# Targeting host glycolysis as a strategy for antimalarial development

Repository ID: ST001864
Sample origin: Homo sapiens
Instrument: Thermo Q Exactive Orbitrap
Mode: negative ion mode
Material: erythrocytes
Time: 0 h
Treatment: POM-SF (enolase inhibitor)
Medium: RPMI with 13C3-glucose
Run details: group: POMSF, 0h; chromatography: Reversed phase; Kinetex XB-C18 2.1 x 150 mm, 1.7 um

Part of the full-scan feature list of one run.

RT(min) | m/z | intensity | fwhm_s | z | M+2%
1.51 | 163.887 | 5.5e4 | 4 | - | -
1.51 | 174.001 | 5.3e4 | 9 | - | -
1.51 | 210.900 | 4.7e4 | 4 | - | -
1.51 | 125.961 | 4.5e4 | 5 | - | -
1.51 | 196.934 | 4.4e4 | 4 | - | -
1.51 | 95.979 | 4.2e4 | 4 | - | -
1.51 | 180.960 | 4.1e4 | 4 | - | -
1.51 | 136.006 | 4.1e4 | 4 | - | -
1.51 | 119.975 | 3.6e4 | 5 | - | -
1.51 | 79.984 | 3.2e4 | 7 | - | -
1.51 | 121.990 | 3.0e4 | 4 | - | -
1.51 | 255.945 | 2.7e4 | 5 | - | -
1.51 | 256.964 | 2.6e4 | 6 | - | -
1.51 | 114.948 | 2.4e4 | 6 | - | -
1.51 | 152.001 | 2.4e4 | 7 | - | -
1.51 | 176.916 | 2.3e4 | 3 | - | -
1.51 | 112.954 | 2.3e4 | 4 | - | -
1.51 | 135.970 | 2.3e4 | 10 | - | -
1.51 | 134.951 | 1.9e4 | 6 | - | -
1.51 | 180.906 | 1.4e4 | 3 | - | -
1.51 | 176.970 | 1.4e4 | 12 | - | -
1.51 | 118.931 | 1.3e4 | 13 | - | -
1.51 | 303.001 | 1.3e4 | 3 | - | -
1.51 | 116.931 | 1.2e4 | 5 | - | -
1.51 | 64.960 | 1.1e4 | 5 | - | -
1.51 | 175.017 | 1.1e4 | 4 | - | -
1.53 | 125.949 | 2.7e4 | 3 | - | -
1.54 | 148.043 | 7.5e4 | 4 | - | -
1.55 | 180.066 | 5.8e5 | 4 | 1 | -
1.55 | 135.030 | 2.1e5 | 4 | - | -
1.55 | 258.083 | 6.8e4 | 4 | - | -
1.55 | 306.049 | 3.0e4 | 4 | - | -
1.55 | 131.083 | 2.5e4 | 4 | - | -
1.55 | 370.076 | 1.9e4 | 3 | - | -
1.55 | 173.117 | 1.3e4 | 8 | - | -
1.55 | 157.097 | 1.1e4 | 13 | - | -
1.56 | 130.086 | 8.8e6 | 4 | 1 | -
1.56 | 272.099 | 3.4e5 | 4 | 1 | 15
1.56 | 212.090 | 1.7e5 | 4 | - | -
1.56 | 228.064 | 1.5e5 | 4 | - | -
1.56 | 230.088 | 5.3e4 | 4 | - | -
1.56 | 373.209 | 4.3e4 | 10 | - | -
1.56 | 214.048 | 4.1e4 | 3 | - | -
1.56 | 307.047 | 4.0e4 | 4 | - | -
1.56 | 198.074 | 3.4e4 | 3 | - | -
1.56 | 170.079 | 3.2e4 | 4 | - | -
1.56 | 288.077 | 3.1e4 | 4 | - | -
1.56 | 144.065 | 2.6e4 | 4 | - | -
1.58 | 60.016 | 2.2e6 | 10 | - | -
1.58 | 68.013 | 1.5e6 | 12 | - | -
1.58 | 217.020 | 2.3e4 | 21 | - | -
1.58 | 238.912 | 1.7e4 | 13 | - | -
1.58 | 215.004 | 1.5e4 | 14 | - | -
1.58 | 114.987 | 1.3e4 | 4 | - | -
1.59 | 83.023 | 1.1e6 | 5 | - | -
1.59 | 75.007 | 6.9e5 | 12 | - | -
1.59 | 168.077 | 1.8e4 | 23 | - | -
1.60 | 303.112 | 1.2e4 | 11 | - | -
1.61 | 60.016 | 1.8e6 | 6 | - | -
1.61 | 85.003 | 7.6e5 | 7 | - | -
1.61 | 260.963 | 1.1e4 | 6 | - | -
1.63 | 238.989 | 2.1e4 | 17 | - | -
1.63 | 125.023 | 1.0e4 | 7 | - | -
1.64 | 60.018 | 3.5e4 | 3 | - | -
1.64 | 128.009 | 1.1e4 | 8 | - | -
1.68 | 83.023 | 1.4e6 | 8 | - | -
1.69 | 60.016 | 1.8e6 | 9 | - | -
1.69 | 68.013 | 1.7e6 | 9 | - | -
1.69 | 85.003 | 9.6e5 | 6 | - | -
1.69 | 98.023 | 8.2e5 | 14 | - | -
1.69 | 75.007 | 8.2e5 | 9 | - | -
1.69 | 96.968 | 7.4e5 | 17 | - | -
1.69 | 89.023 | 6.2e5 | 5 | - | -
1.69 | 426.022 | 4.1e4 | 22 | - | -
1.69 | 178.050 | 2.8e4 | 5 | - | -
1.69 | 175.995 | 1.4e4 | 68 | - | -
1.69 | 125.071 | 1.3e4 | 63 | - | -
1.69 | 88.047 | 1.2e4 | 7 | - | -
1.69 | 157.011 | 1.1e4 | 5 | - | -
1.73 | 180.050 | 1.2e4 | 43 | - | -
1.73 | 177.091 | 1.0e4 | 19 | - | -
1.74 | 72.992 | 4.7e5 | 15 | - | -
1.74 | 74.023 | 2.9e5 | 8 | - | -
1.74 | 136.050 | 1.0e5 | 17 | - | -
1.74 | 83.032 | 1.2e4 | 47 | - | -
1.74 | 200.173 | 1.1e4 | 15 | - | -
1.74 | 152.071 | 1.1e4 | 6 | - | -
1.74 | 201.017 | 1.1e4 | 8 | - | -
1.74 | 83.021 | 1.1e4 | 12 | - | -
1.76 | 60.016 | 1.5e6 | 3 | - | -
1.76 | 85.011 | 1.1e4 | 32 | - | -
1.79 | 83.023 | 1.3e6 | 2 | - | -
1.83 | 185.056 | 1.1e4 | 31 | - | -
1.84 | 83.023 | 1.5e6 | 8 | - | -
1.84 | 75.007 | 8.7e5 | 6 | - | -
1.84 | 96.968 | 5.2e5 | 10 | - | -
1.84 | 138.055 | 1.4e5 | 8 | 1 | -
1.84 | 182.045 | 1.4e4 | 15 | - | -
1.85 | 60.016 | 1.9e6 | 25 | - | -
1.85 | 85.003 | 9.2e5 | 13 | - | -
